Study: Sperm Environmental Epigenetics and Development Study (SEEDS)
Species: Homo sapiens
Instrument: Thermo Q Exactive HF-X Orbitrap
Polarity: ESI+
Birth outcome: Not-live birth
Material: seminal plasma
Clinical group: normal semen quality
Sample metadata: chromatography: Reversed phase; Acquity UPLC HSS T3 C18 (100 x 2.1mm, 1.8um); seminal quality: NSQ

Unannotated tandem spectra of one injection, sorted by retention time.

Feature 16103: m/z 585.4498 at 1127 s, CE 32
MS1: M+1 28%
strong (>30%): 585.449
medium (5-30%): 529.379 552.449
weak (<5%): 65.046 65.053 69.034 69.070 77.909 81.070 93.070 213.801 243.138 279.269 302.785 541.456 567.443

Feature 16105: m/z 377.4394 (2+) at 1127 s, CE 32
strong (>30%): 340.403 349.407 349.908
medium (5-30%): 202.875 260.932 278.943 296.952 316.961 321.377 328.397 328.906 340.904 347.413 348.911 356.418 356.917 358.414 358.914

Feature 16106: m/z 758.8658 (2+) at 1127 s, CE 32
strong (>30%): 184.074
medium (5-30%): 125.001 439.911 596.893 598.892 599.889 613.902 917.831
weak (<5%): 185.077 291.804 405.879 435.923 437.923 453.922 595.897 597.894 612.894 916.837

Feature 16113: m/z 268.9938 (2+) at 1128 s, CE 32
strong (>30%): 106.944 108.959 200.897 222.952 240.963
medium (5-30%): 76.933 93.935 94.943 118.943 120.960 122.975 126.969 198.880 199.890 214.914 216.892 236.967 254.979

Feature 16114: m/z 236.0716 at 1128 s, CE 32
strong (>30%): 107.962 125.972 174.006 176.023
medium (5-30%): 51.940 83.930 90.977 105.034 106.964 108.960 127.968 130.943 175.998 189.958 194.000 207.967 208.046 221.954

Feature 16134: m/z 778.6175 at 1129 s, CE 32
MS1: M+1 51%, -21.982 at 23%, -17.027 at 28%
strong (>30%): 778.617
weak (<5%): 184.073 203.052 598.549 616.565

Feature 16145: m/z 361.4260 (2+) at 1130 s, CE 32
strong (>30%): 80.948 90.977 186.984 302.793 312.975 332.900 342.994 346.929 349.409 349.911
medium (5-30%): 85.590 190.874 206.868 208.882 245.048 338.540 347.925 441.625

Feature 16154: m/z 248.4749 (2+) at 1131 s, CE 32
strong (>30%): 146.973 159.065 188.021 220.445 227.451 236.459
medium (5-30%): 96.937 115.076 147.991 186.006 189.008 220.946 227.953 229.450 233.155 234.032 236.959 289.918

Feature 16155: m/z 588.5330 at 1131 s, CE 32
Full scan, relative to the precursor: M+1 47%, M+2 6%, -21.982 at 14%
strong (>30%): 588.533
weak (<5%): 147.120

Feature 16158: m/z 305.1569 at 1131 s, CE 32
strong (>30%): 202.873 218.868 220.884 305.158
medium (5-30%): 51.940 67.935 84.938 201.866 203.880 216.890 217.857 219.875 221.884 230.866 234.900 242.905 290.963
weak (<5%): 102.948

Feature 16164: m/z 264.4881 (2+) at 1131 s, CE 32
strong (>30%): 227.451 227.952 234.459 236.457
medium (5-30%): 74.937 96.938 128.964 146.975 209.877 218.446 220.443 220.943 229.448 234.960 236.957 243.464 243.965 289.919

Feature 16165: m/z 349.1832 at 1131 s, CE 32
strong (>30%): 349.183
medium (5-30%): 200.878 216.874 218.892 272.981 302.947 320.958
weak (<5%): 67.935 80.948 82.944 139.016 199.872 201.883 220.881 232.903 302.814 303.950

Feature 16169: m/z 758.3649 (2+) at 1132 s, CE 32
strong (>30%): 184.073
medium (5-30%): 125.000 264.269 265.272 266.275 439.913 596.898 598.893 599.892 613.901 740.626
weak (<5%): 185.075 405.875 437.923 453.923 578.576 600.884 918.831

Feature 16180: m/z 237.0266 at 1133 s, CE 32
strong (>30%): 106.944 108.959 223.063
medium (5-30%): 71.049 73.047 76.933 93.935 94.943 120.960 122.974 126.969 150.990 177.004 191.019 204.999 207.066 209.034 222.954

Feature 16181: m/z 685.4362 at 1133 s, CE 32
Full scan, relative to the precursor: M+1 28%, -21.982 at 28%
strong (>30%): 685.435
weak (<5%): 98.002 124.010 163.867 184.074 652.449 670.414

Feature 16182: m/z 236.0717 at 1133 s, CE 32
strong (>30%): 107.961 125.972 174.006 176.023
medium (5-30%): 51.940 83.930 105.034 106.944 106.964 108.959 127.968 130.945 175.998 189.957 194.000 207.967 208.048 221.954

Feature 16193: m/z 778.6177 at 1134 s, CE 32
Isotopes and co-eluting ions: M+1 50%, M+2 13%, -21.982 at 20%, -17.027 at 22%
strong (>30%): 778.617
weak (<5%): 184.074 203.053 598.560 616.570

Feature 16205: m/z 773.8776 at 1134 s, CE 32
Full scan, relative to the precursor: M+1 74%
strong (>30%): 184.074
medium (5-30%): 86.096 125.000 185.075
weak (<5%): 120.966 164.009 186.078 439.914

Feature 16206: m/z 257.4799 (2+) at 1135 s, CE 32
strong (>30%): 125.027 180.962 194.977 196.956 202.887 210.972 218.883 224.989
medium (5-30%): 67.935 80.948 87.081 199.874 203.882 216.885 217.881 219.880 227.453 243.000

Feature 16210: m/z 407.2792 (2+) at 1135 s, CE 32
strong (>30%): 80.948 100.111 225.096 395.442 478.336 754.305

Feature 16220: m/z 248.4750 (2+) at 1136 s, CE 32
strong (>30%): 146.975 159.065 188.022 220.444 227.451 227.953 236.458
medium (5-30%): 96.938 115.076 147.992 186.007 189.007 217.013 229.448 233.153 234.029 236.957 289.918

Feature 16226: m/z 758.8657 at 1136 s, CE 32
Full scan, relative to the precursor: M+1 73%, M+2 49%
strong (>30%): 184.073
medium (5-30%): 86.096 195.967 198.945 203.022 215.022 215.958 217.037 223.963 241.974 242.971 253.973 279.268 340.180 439.914 494.220 495.213 635.454

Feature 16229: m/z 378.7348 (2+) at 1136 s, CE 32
strong (>30%): 57.071 258.115 258.612 340.904 349.908 473.171
medium (5-30%): 71.085 195.945 208.929 259.114 336.184 337.180 350.164 350.408 356.919 358.910 417.150 492.213

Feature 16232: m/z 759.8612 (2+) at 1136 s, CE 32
strong (>30%): 184.073
medium (5-30%): 598.892
weak (<5%): 125.000 340.181 439.915 495.215

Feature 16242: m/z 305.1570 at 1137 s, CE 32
strong (>30%): 202.873 218.868 220.884 305.158
medium (5-30%): 51.940 67.935 84.938 201.865 203.880 216.890 217.857 219.875 221.885 230.867 234.899 242.905 290.963
weak (<5%): 276.850

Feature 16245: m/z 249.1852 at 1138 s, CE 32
strong (>30%): 249.186
medium (5-30%): 233.154
weak (<5%): 57.935 96.938 114.948 115.075 146.974 147.990 160.067 161.096 189.009 203.031 209.876 217.860 227.954 235.018 236.958 241.865

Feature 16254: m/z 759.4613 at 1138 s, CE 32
strong (>30%): 184.073
medium (5-30%): 86.097 125.000 198.943 216.955 224.960 242.969 254.969 340.179 495.211
weak (<5%): 95.085 121.102 253.972 279.266 439.918 463.191 598.883 636.447

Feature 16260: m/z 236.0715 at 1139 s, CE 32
strong (>30%): 107.962 125.972 174.006 176.022
medium (5-30%): 51.940 83.930 105.034 106.944 106.964 108.959 119.951 127.968 175.997 189.957 193.999 207.967 208.047 221.954

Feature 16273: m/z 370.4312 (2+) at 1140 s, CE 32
strong (>30%): 202.874 304.942 310.931 311.296 322.952
medium (5-30%): 109.101 218.868 220.884 286.931 292.920 324.951 328.948 335.391 336.968 342.402 342.879 349.407 349.910

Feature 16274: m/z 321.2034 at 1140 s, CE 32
strong (>30%): 188.878 204.873 206.888 220.863 222.883 306.940 321.208
medium (5-30%): 70.942 72.937 84.937 163.006 205.879 218.887 221.883 234.886 250.877 288.931 289.181

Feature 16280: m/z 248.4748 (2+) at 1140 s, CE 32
strong (>30%): 146.974 159.066 188.020 220.446 227.452 227.952 236.458
medium (5-30%): 99.044 128.964 147.991 186.006 189.007 202.032 220.946 229.449 234.032 234.460 289.920

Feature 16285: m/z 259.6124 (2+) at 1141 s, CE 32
strong (>30%): 215.040 219.876 245.051
medium (5-30%): 51.941 67.935 125.027 167.019 185.030 197.029 199.957 201.025 201.866 203.881 216.042 218.868 227.051 231.042 246.051

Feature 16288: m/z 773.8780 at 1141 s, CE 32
strong (>30%): 184.073
medium (5-30%): 86.097 120.968 164.008 184.037 184.108 185.078 439.919 598.905
weak (<5%): 125.000 133.124 368.071

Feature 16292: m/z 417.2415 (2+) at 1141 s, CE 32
strong (>30%): 67.055 80.948 91.055 93.070 221.103 294.320 302.786 417.238
medium (5-30%): 79.054 80.817 89.394 108.203 216.956 229.938 441.513

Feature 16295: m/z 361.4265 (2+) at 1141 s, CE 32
strong (>30%): 186.984 332.906 346.929 353.180 353.678
medium (5-30%): 80.948 90.977 191.143 206.867 208.885 245.054 312.975 340.900 342.996 349.410 349.905 354.179 358.413

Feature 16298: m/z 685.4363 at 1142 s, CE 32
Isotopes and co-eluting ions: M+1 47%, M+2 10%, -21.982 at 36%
strong (>30%): 685.436
weak (<5%): 670.412

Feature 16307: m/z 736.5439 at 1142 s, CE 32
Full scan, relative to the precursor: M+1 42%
strong (>30%): 74.096
weak (<5%): 184.075

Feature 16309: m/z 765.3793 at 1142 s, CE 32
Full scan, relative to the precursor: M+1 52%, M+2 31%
strong (>30%): 552.194 592.225 664.319
medium (5-30%): 102.091 262.254 319.997 420.099 460.136 496.128 536.163 608.256 632.249 648.288 663.315 696.310 765.380
weak (<5%): 607.247 719.371

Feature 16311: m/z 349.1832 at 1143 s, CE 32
strong (>30%): 349.183
medium (5-30%): 200.878 218.891 272.982 302.947 320.961
weak (<5%): 50.046 80.948 90.048 90.976 100.954 139.015 196.973 216.873 217.880 232.906 302.816 316.944

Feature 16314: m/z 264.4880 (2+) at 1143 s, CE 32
strong (>30%): 227.452 227.952 234.459 236.457
medium (5-30%): 74.937 96.938 128.963 146.974 209.878 210.882 218.445 220.444 229.450 234.961 236.957 241.859 243.464 289.918

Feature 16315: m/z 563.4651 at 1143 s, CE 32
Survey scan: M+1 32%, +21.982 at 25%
strong (>30%): 563.472
medium (5-30%): 69.070 83.086
weak (<5%): 55.055 71.086 81.070 85.101 95.085 95.999 97.102 109.102 335.799

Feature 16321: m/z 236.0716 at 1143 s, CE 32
strong (>30%): 107.962 125.972 174.006 176.023
medium (5-30%): 51.941 83.930 105.034 106.944 106.964 108.959 127.968 130.944 175.998 189.957 194.001 207.968 208.048 221.956

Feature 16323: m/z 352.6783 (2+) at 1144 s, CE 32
strong (>30%): 352.678
medium (5-30%): 57.070 147.117 191.143 203.874 222.018 230.060 246.091 262.049 271.109 278.080 305.942 323.953 324.647 325.148 344.663 403.203 459.265

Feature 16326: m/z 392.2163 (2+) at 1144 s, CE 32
strong (>30%): 352.678 353.178
medium (5-30%): 57.070 147.117 359.692 377.741 459.269
weak (<5%): 148.120 149.060 262.048 278.080 279.077 324.647 325.146 360.194 360.690 378.238 403.202

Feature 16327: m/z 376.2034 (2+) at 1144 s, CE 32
strong (>30%): 352.678 353.179
medium (5-30%): 57.070 90.976 262.050 266.986 278.944 324.647 339.406 348.408 357.416 403.207 459.261
weak (<5%): 120.216 126.661 147.117 158.963 361.905

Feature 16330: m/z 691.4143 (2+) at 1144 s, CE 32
strong (>30%): 647.424 691.412
medium (5-30%): 147.116 423.172 479.238 535.295 552.193 591.369 592.217 608.258 648.255 648.426 662.453 664.317 704.351 720.382 721.389 1326.750

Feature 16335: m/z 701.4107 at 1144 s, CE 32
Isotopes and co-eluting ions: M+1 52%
strong (>30%): 701.408
medium (5-30%): 669.454 687.471
weak (<5%): 77.929 77.939 124.936 156.972 184.074

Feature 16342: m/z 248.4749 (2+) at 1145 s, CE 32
strong (>30%): 146.974 159.066 188.023 220.443 227.452 227.954 234.029 236.457
medium (5-30%): 96.937 128.964 147.992 186.008 189.007 203.025 229.450 233.155 234.458 289.921

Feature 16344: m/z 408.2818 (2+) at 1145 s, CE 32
strong (>30%): 184.074 352.678 353.179 398.777 399.775
medium (5-30%): 57.070 86.096 104.107 256.002 259.000 293.152 294.155 354.174 359.690 360.689 391.813 399.280 400.819

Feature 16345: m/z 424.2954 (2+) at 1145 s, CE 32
strong (>30%): 184.073 399.776
medium (5-30%): 86.096 259.001 264.269 293.152 294.159 300.162 398.775 399.277 408.285 408.781 415.790 552.312
weak (<5%): 125.000 256.004 293.654 614.481

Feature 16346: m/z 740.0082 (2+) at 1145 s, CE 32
strong (>30%): 184.073 730.510 730.998 731.488 740.003
medium (5-30%): 264.269 336.327 451.725 452.223 495.262 558.565 576.568 700.966 701.461 701.970 730.060 843.369 844.359

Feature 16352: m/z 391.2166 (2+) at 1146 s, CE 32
strong (>30%): 57.070 147.117 149.023 282.936 300.947 359.191 376.925 377.239
medium (5-30%): 71.085 144.996 258.611 293.303 352.680 359.694 368.229 377.741 473.170 547.227

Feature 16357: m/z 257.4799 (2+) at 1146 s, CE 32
strong (>30%): 125.027 180.961 194.978 196.957 202.886 210.972 218.881
medium (5-30%): 140.067 166.946 182.940 199.874 203.883 214.965 217.880 219.879 224.987 227.454 243.000

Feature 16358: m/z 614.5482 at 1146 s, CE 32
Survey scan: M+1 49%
strong (>30%): 614.548
weak (<5%): 220.256 302.807 379.017 402.118 555.373

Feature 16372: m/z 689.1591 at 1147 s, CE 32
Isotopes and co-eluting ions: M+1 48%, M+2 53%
strong (>30%): 689.160
weak (<5%): 73.048 239.095 302.817 360.038 361.031 362.032 363.025 432.080 433.084

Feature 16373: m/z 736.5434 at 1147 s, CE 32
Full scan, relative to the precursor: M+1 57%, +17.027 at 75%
strong (>30%): 74.096
medium (5-30%): 184.073
weak (<5%): 69.045 185.078

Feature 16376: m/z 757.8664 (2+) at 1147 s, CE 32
strong (>30%): 184.073 439.916 598.890 612.903 916.851
medium (5-30%): 405.871 435.922 453.935 582.872 584.900 594.895 596.903 597.899 599.895 698.515 755.866 771.897 917.825

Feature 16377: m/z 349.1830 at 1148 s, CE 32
strong (>30%): 349.183
medium (5-30%): 200.879 216.872 218.890 272.980 302.947 320.959
weak (<5%): 80.948 139.015 173.044 199.868 201.883 207.046 217.184 217.881 302.781 315.171 338.967

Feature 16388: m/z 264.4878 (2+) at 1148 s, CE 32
strong (>30%): 227.451 227.952 234.459 236.457
medium (5-30%): 96.938 128.964 146.974 209.877 210.878 218.445 220.444 220.944 229.448 234.960 236.956 243.464 243.967 289.918

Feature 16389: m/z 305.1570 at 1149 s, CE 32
strong (>30%): 202.873 218.868 220.884 305.158
medium (5-30%): 51.940 67.935 84.938 184.863 201.866 203.880 216.890 217.858 219.875 221.885 234.900 242.905 272.951 290.962

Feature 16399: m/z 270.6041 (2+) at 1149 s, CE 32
strong (>30%): 110.957 198.881 199.888 200.897 201.895 214.913 216.890 217.893 218.889 223.954 224.950 238.968 242.960
medium (5-30%): 108.959 182.886 213.907 229.879 241.966

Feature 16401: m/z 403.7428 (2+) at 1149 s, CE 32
strong (>30%): 357.211 358.169 359.167 495.155
medium (5-30%): 76.756 128.994 218.871 234.899 269.603 283.255 286.631 342.895 356.914 360.896 494.160 747.578

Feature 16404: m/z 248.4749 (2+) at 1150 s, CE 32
strong (>30%): 146.975 159.065 188.022 220.443 227.452 227.951 236.456
medium (5-30%): 96.938 99.044 147.990 152.986 186.006 189.006 229.449 233.152 234.029 234.461 289.918

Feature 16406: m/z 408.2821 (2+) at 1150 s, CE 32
strong (>30%): 184.073 398.769 399.775
medium (5-30%): 57.070 80.948 86.096 95.087 158.966 256.004 352.676 391.811 399.275 400.810 414.786 478.330 501.543

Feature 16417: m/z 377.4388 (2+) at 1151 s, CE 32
strong (>30%): 349.408 349.906
medium (5-30%): 90.977 202.872 278.943 296.954 302.797 328.904 337.407 340.399 340.905 346.916 347.411 348.908 356.420 356.917 358.414 358.911

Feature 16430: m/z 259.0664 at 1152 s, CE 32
strong (>30%): 185.029 215.040 245.051
medium (5-30%): 67.935 167.019 197.030 201.023 201.866 203.881 218.868 219.876 220.881 227.050 231.039
weak (<5%): 51.940 80.948 170.119 245.109

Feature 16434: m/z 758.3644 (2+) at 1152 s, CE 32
strong (>30%): 184.073
weak (<5%): 125.000 598.889

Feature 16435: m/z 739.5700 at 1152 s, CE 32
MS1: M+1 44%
strong (>30%): 739.569
weak (<5%): 80.948 90.977 120.966 184.877 203.053

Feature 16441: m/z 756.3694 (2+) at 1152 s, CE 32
strong (>30%): 439.921 596.898 598.894 914.840
medium (5-30%): 372.718 405.874 437.924 612.891

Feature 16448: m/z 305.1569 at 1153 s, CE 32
strong (>30%): 202.873 218.868 220.884 305.158
medium (5-30%): 51.940 67.935 84.938 201.865 203.880 216.890 217.857 219.875 221.885 230.868 234.900 242.905 276.850 290.963

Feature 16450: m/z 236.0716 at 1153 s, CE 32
strong (>30%): 107.962 108.959 125.971 174.006 176.028
medium (5-30%): 51.940 83.930 105.034 106.944 106.963 127.968 130.944 175.997 189.959 194.000 207.968 208.048 221.956

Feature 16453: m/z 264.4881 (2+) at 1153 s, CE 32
strong (>30%): 227.451 227.952 234.459 236.457
medium (5-30%): 74.938 96.938 128.965 135.971 146.974 209.879 210.879 220.444 220.944 229.451 234.960 236.956 243.465 289.918

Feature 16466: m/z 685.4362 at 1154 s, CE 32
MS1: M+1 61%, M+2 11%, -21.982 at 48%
strong (>30%): 685.436
weak (<5%): 80.948 184.073 670.419

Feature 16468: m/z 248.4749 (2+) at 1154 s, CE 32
strong (>30%): 146.974 159.065 188.024 220.444 227.451 236.456
medium (5-30%): 96.938 128.964 147.992 186.007 189.007 217.008 227.952 229.450 233.155 234.029 236.959 289.917
